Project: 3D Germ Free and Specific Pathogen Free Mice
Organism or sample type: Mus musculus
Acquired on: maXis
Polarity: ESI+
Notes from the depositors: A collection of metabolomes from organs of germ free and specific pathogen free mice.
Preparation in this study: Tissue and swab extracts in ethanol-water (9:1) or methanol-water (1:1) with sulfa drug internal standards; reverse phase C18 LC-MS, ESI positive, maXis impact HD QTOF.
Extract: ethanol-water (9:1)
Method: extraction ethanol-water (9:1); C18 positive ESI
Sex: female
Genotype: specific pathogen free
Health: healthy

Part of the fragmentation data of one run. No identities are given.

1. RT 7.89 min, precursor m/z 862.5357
101.028:97 104.102:106 155.011:90 166.058:94 184.074:999 185.079:140 199.137:87 303.124:104 303.172:89 313.263:122 347.218:411 348.218:157 385.224:90 421.228:103 439.329:97 457.236:89 473.333:87 478.354:109 481.343:125 496.329:94 537.394:402 538.401:168 563.389:90 564.191:94 585.427:109 594.374:98 676.418:87 730.372:97 805.466:129 842.466:112 842.511:87 844.550:129 858.587:122 860.536:182 860.586:128 862.543:195

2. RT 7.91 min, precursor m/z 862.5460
86.092:68 115.969:64 131.083:63 133.084:63 151.032:64 159.076:68 176.078:65 177.095:88 183.991:66 184.074:999 185.076:164 193.085:66 224.120:65 231.126:73 242.292:70 283.215:65 297.207:65 339.291:75 341.308:98 347.212:175 365.221:66 384.132:78 537.345:68 537.393:237 537.435:79 538.397:122 539.400:70 550.348:80 567.392:66 660.435:74 776.574:66 790.323:66 804.620:64 858.630:71 860.516:99 862.543:136

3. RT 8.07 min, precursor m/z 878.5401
158.050:119 171.948:96 184.073:999 185.080:253 224.099:96 247.139:222 249.112:98 309.112:120 313.268:222 314.264:131 339.291:131 340.321:107 347.225:146 354.294:112 368.423:101 377.273:122 389.248:110 401.270:141 421.274:117 458.146:124 503.153:105 516.262:100 517.382:105 526.284:107 661.435:101 695.477:113 717.432:98 728.316:100 754.065:117 793.431:100 858.532:134 863.658:101 875.478:163 875.526:113 876.534:153 878.545:203

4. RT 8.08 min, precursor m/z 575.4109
121.100:97 123.042:74 133.020:59 133.087:99 140.065:76 171.120:77 184.072:70 185.161:86 188.107:96 201.086:63 210.118:105 230.238:80 231.135:86 239.087:72 278.213:67 291.240:67 297.128:74 309.179:73 317.239:66 333.248:73 337.281:84 338.278:92 339.087:82 342.213:76 361.199:63 374.257:64 377.255:76 379.134:93 414.292:69 433.225:59 439.353:63 518.310:63 532.223:67 573.385:100 573.478:69 575.412:999

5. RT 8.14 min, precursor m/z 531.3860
87.104:89 89.004:117 99.113:71 115.025:82 121.057:98 123.042:92 132.105:82 136.969:82 143.015:85 174.790:115 175.032:99 176.059:73 184.067:138 184.985:91 190.890:80 211.142:77 213.160:112 214.058:71 221.006:120 227.127:78 245.231:73 247.243:85 263.828:87 283.259:71 307.141:80 307.214:71 313.156:92 315.138:85 334.174:92 369.332:73 377.263:133 397.310:106 417.194:80 454.698:125 501.126:84 531.386:999

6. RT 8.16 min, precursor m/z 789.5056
80.947:185 107.957:142 110.103:119 123.848:128 141.066:136 154.055:140 183.983:136 184.073:999 185.075:266 195.099:117 251.137:122 259.138:117 283.041:120 313.270:120 315.104:122 316.206:120 336.774:124 339.127:130 359.229:124 360.065:130 433.266:134 435.225:272 436.226:120 437.200:259 437.743:134 456.289:126 503.590:117 603.549:134 638.369:124 646.474:122 647.485:204 683.898:134 738.504:120 770.530:128 785.471:128 789.494:379

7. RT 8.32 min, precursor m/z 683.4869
146.087:103 153.123:118 158.906:105 171.081:99 173.115:103 184.076:403 197.131:101 248.122:99 273.176:151 277.216:101 279.271:126 285.280:130 315.132:120 331.222:999 331.292:122 332.224:308 332.273:108 333.233:112 346.103:110 355.224:110 360.246:99 373.227:114 375.138:103 375.247:527 376.252:108 377.299:112 377.332:136 391.243:128 409.173:116 478.323:105 503.336:103 506.346:122 642.478:116 643.401:124 663.303:112 680.964:126

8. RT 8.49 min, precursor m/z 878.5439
84.941:76 105.068:70 121.017:75 125.005:68 145.063:71 184.073:999 185.003:67 185.080:68 191.142:69 231.089:67 261.215:63 313.270:117 333.204:70 341.306:115 353.262:74 354.302:63 365.137:63 492.402:73 497.341:79 498.428:65 528.213:69 538.392:96 694.483:74 701.460:67 739.555:71 820.490:79 822.470:63 838.533:65 839.515:64 858.575:97 862.542:85 873.529:72 875.591:104 876.534:125 876.577:163 878.552:89

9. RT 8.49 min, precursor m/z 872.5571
67.011:74 86.098:59 97.103:80 115.082:61 135.110:70 184.074:999 185.074:136 222.086:64 281.098:68 287.161:60 313.264:59 327.014:64 351.259:63 413.240:61 419.096:80 422.264:90 424.264:73 440.704:62 504.335:65 509.145:61 537.395:238 538.397:96 539.392:67 583.393:62 595.424:67 620.427:61 671.483:64 690.510:60 730.447:61 811.499:82 812.407:66 855.565:67 858.606:98 869.568:118 870.549:107 872.561:121

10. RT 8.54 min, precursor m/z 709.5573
123.112:43 181.149:44 184.072:96 204.181:47 215.138:44 223.003:47 244.139:44 244.173:50 245.190:54 278.216:43 293.211:45 335.243:47 337.277:44 349.209:79 350.217:63 351.253:157 351.294:62 353.266:906 353.335:106 354.273:146 356.270:72 357.351:44 357.727:47 360.907:44 376.274:56 377.275:45 379.281:999 379.368:52 380.218:43 380.286:251 399.190:50 434.280:47 479.363:47 569.408:59 705.480:44 706.485:64

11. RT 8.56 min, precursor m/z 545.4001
127.072:128 132.102:112 138.100:114 149.133:110 151.113:90 161.131:73 192.065:92 201.106:106 209.079:85 218.058:101 229.148:78 230.033:78 233.082:114 234.097:94 234.188:80 251.127:98 279.235:101 305.245:75 311.255:78 319.221:101 320.223:80 321.160:124 333.234:71 334.112:71 337.288:106 351.248:78 366.971:98 393.283:83 411.275:101 429.311:71 461.253:75 527.082:96 538.774:73 543.361:121 543.431:105 545.400:999

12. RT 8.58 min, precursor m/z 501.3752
87.047:36 97.101:44 140.960:56 142.072:27 147.084:28 147.113:37 174.111:31 179.117:39 185.015:52 189.063:29 189.164:40 219.137:37 225.146:31 255.224:33 257.149:33 265.154:56 271.146:27 294.250:49 305.176:43 313.272:59 319.915:27 341.309:25 348.902:59 357.190:43 365.123:62 368.145:26 388.191:61 420.221:31 434.053:52 434.169:45 442.890:39 457.330:36 461.459:34 472.723:40 495.925:25 501.374:999

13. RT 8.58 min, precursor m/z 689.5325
135.076:34 139.055:31 147.081:31 151.145:35 153.072:35 156.060:34 177.011:31 184.071:110 189.038:35 224.186:30 252.033:33 252.159:44 255.163:39 257.110:36 299.271:35 308.240:32 313.279:29 331.777:30 332.893:29 333.240:999 333.299:28 334.242:167 335.246:62 336.074:28 337.387:32 376.282:31 377.263:72 377.306:46 378.330:35 379.274:55 380.288:33 384.190:35 394.341:29 439.346:32 537.401:45 687.467:32

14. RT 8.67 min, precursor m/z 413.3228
93.065:70 107.089:101 109.100:98 113.000:95 121.100:95 123.121:82 129.074:68 149.133:73 165.089:67 166.056:85 173.131:65 182.152:82 184.071:145 184.175:52 190.169:74 221.104:99 227.082:45 242.279:71 247.043:83 249.084:73 253.758:73 255.046:59 276.101:71 285.179:52 289.242:98 301.161:67 332.280:46 352.371:52 393.307:52 411.170:102 411.207:45 411.271:46 413.323:999

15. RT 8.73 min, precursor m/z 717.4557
104.058:136 176.070:145 184.073:999 185.079:237 186.073:127 215.127:134 223.133:127 225.109:226 268.052:134 279.132:125 284.914:148 333.203:302 337.208:143 338.867:163 339.226:145 339.288:190 345.120:123 357.193:145 375.273:136 376.267:145 379.165:150 379.276:174 435.260:161 459.227:132 461.240:239 468.264:123 475.003:136 475.389:170 485.304:125 524.838:139 531.325:123 554.927:125 579.538:188 617.379:125 629.366:127 715.466:143

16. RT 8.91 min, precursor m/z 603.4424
132.107:96 133.983:146 147.057:136 169.121:119 176.155:111 193.080:86 219.228:86 227.082:88 229.160:94 256.273:90 263.122:100 267.174:105 288.904:94 319.214:105 333.252:107 335.251:109 341.295:119 342.272:77 351.234:98 367.169:113 406.196:77 428.250:86 435.230:107 441.319:75 445.471:84 455.339:94 457.326:79 470.366:136 473.307:115 538.277:88 538.415:123 541.279:107 556.442:90 583.438:86 601.387:98 603.444:999

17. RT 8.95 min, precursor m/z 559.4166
73.973:69 95.094:68 133.082:65 134.068:73 137.060:72 169.062:57 199.104:41 203.101:49 224.061:76 251.137:90 257.050:60 273.134:87 281.305:42 285.236:46 302.052:80 317.204:95 318.189:67 337.190:47 338.268:54 339.285:76 343.214:81 351.193:67 353.267:71 355.254:87 357.058:61 359.202:67 362.060:56 370.085:61 380.416:76 414.284:38 482.201:60 518.220:50 540.571:77 545.337:57 554.853:39 559.419:999

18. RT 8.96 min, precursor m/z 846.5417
117.089:90 156.072:80 164.926:84 184.072:999 185.077:93 186.074:84 198.090:86 207.098:93 259.145:90 306.031:77 313.276:95 324.335:97 341.300:137 347.185:86 372.203:81 385.325:96 395.315:177 406.104:93 411.352:77 439.349:97 463.284:102 484.084:89 517.293:79 533.375:112 561.494:79 582.296:80 601.778:81 656.487:83 661.385:147 662.628:93 708.963:79 709.710:80 791.474:89 808.420:83 844.535:81 844.585:173

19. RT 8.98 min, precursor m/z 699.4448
86.092:51 98.981:51 104.041:50 125.000:72 153.128:70 155.147:70 173.985:53 177.106:53 183.997:57 184.072:999 227.130:59 264.161:70 288.168:54 289.093:73 295.226:56 320.046:57 333.200:84 333.276:52 339.288:122 341.305:52 350.236:55 358.092:56 374.430:61 387.169:54 389.225:69 390.233:86 391.282:74 431.208:69 437.023:55 445.223:60 451.292:51 615.366:50 683.462:71 696.446:76 697.409:58 699.445:274

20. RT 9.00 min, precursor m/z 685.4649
113.095:69 122.074:63 123.079:62 125.019:67 145.097:65 161.096:70 163.149:73 165.179:67 178.110:94 184.070:124 184.104:65 195.004:96 213.146:61 221.169:62 242.867:70 249.153:86 272.126:80 317.212:121 335.212:165 337.281:65 355.223:83 367.254:66 373.236:116 377.267:73 387.217:63 399.246:62 437.297:69 507.403:65 516.371:122 562.365:70 574.412:62 613.508:65 641.950:70 683.444:129 683.533:76 685.465:999

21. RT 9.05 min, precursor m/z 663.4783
62.037:73 95.088:92 107.913:98 111.893:89 121.076:101 155.097:88 177.129:91 205.117:86 242.278:117 247.130:76 252.083:86 255.169:76 263.224:82 311.259:82 321.234:85 327.169:75 331.111:76 333.230:80 343.188:75 351.185:77 356.176:73 363.184:76 400.204:76 409.253:168 410.288:76 437.218:77 461.975:73 471.340:76 600.451:83 660.447:268 661.318:75 661.450:130 661.458:219 661.531:82 661.604:75 663.485:999

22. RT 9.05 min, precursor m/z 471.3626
97.099:84 130.999:68 151.115:68 175.074:80 179.143:82 179.921:75 181.021:59 187.002:43 188.042:60 190.020:43 194.979:71 195.135:71 207.146:103 227.202:63 236.139:59 237.121:48 255.233:56 257.097:58 284.089:54 285.122:60 301.040:58 301.672:83 301.755:74 305.089:62 307.110:55 309.158:48 313.272:56 323.265:72 367.253:60 371.152:86 429.291:54 435.404:63 443.321:52 469.349:62 469.861:50 471.364:999

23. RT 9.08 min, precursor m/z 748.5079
99.121:91 122.106:76 135.115:74 147.125:76 151.110:77 155.013:73 159.121:76 179.146:94 184.073:999 185.084:91 189.090:72 204.139:73 213.102:72 239.235:91 277.100:74 310.316:154 311.266:91 338.280:80 377.279:77 394.964:86 420.310:78 464.259:73 468.389:76 491.412:112 494.968:73 507.404:137 538.349:74 571.469:117 574.335:86 589.479:99 605.542:158 606.546:100 657.357:74 687.468:121 703.499:86 745.488:210

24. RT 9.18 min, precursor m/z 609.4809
111.083:73 122.032:99 131.083:87 184.079:76 191.110:95 211.097:80 213.119:100 235.123:91 242.280:83 268.719:70 283.132:76 283.267:107 289.106:75 317.270:83 321.156:99 325.197:73 325.251:70 327.136:95 327.226:999 327.278:92 328.227:425 328.273:99 337.062:67 339.299:73 348.166:67 351.181:75 357.245:70 423.192:81 461.082:73 467.227:87 481.270:100 529.406:102 561.375:70 579.386:99 606.389:78 607.371:173

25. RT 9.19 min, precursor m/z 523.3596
81.070:75 85.084:64 89.061:123 104.102:63 111.117:63 116.072:63 126.104:68 136.077:81 140.072:57 149.101:68 151.076:76 151.827:70 182.036:63 184.890:55 189.121:66 193.113:84 201.159:69 209.079:81 211.092:177 211.139:77 212.091:66 239.241:57 241.055:86 270.959:66 302.968:62 313.271:150 322.019:80 355.208:63 355.276:74 359.206:57 391.275:63 418.067:59 513.871:68 521.345:84 521.460:71 523.358:999

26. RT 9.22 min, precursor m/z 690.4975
59.058:131 86.094:125 97.101:138 147.081:138 160.119:118 162.034:127 184.075:999 184.107:178 185.077:198 186.120:141 187.097:159 192.980:125 225.113:136 233.177:118 265.202:136 270.185:120 282.281:120 319.143:125 325.220:131 329.178:143 337.175:178 371.245:175 371.858:127 376.183:118 381.309:118 405.198:143 410.274:129 478.323:122 487.734:120 494.430:155 522.523:145 686.469:155 687.475:309 687.610:131 688.478:270 690.496:514

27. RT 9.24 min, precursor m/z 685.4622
99.078:106 101.060:99 109.098:122 138.096:101 151.150:103 157.132:103 172.120:98 184.072:302 221.122:108 227.132:122 229.144:105 257.187:98 260.099:98 292.221:99 293.289:122 313.270:106 317.165:126 317.201:108 317.229:149 327.224:124 335.218:98 336.730:110 337.281:103 352.256:96 373.251:156 391.242:147 405.317:119 407.274:96 419.300:108 485.300:106 495.920:94 515.165:121 552.065:103 620.000:101 683.445:282 685.465:999

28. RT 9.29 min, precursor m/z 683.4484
97.107:117 125.096:119 173.052:98 245.225:96 255.154:105 279.228:115 285.115:100 316.015:126 317.214:101 325.284:98 332.215:142 337.289:113 339.272:109 368.214:117 371.160:103 373.238:126 389.216:138 391.225:96 391.252:151 396.320:101 410.304:107 444.133:100 465.340:105 500.113:124 511.378:101 545.323:101 549.402:103 567.260:96 571.420:105 596.542:122 602.056:96 614.489:105 652.352:100 665.451:121 681.448:119 683.449:999

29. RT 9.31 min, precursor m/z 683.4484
109.102:135 137.128:138 140.117:169 148.088:126 173.081:159 175.134:166 187.979:123 189.090:249 191.181:138 203.135:133 256.820:123 279.155:142 317.211:197 318.224:135 321.235:280 333.196:275 335.280:180 351.253:126 361.236:147 375.252:147 389.224:128 391.250:206 425.125:140 427.378:161 467.319:140 477.285:138 503.377:128 531.417:138 549.416:145 585.365:154 611.398:157 680.379:135 680.532:150 681.364:164 681.435:178 683.450:999

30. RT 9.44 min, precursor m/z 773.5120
125.001:78 155.013:70 164.011:67 184.072:999 195.207:75 205.089:70 219.122:70 225.089:97 253.005:86 294.158:75 294.214:83 312.249:69 313.277:168 341.309:75 343.770:69 360.258:66 361.277:79 389.251:67 418.849:74 462.292:68 464.324:67 466.357:70 479.372:75 566.995:70 613.491:106 615.497:104 617.508:90 631.476:251 631.512:74 632.487:101 634.605:69 650.662:67 677.478:68 701.530:76 703.458:67 771.504:145
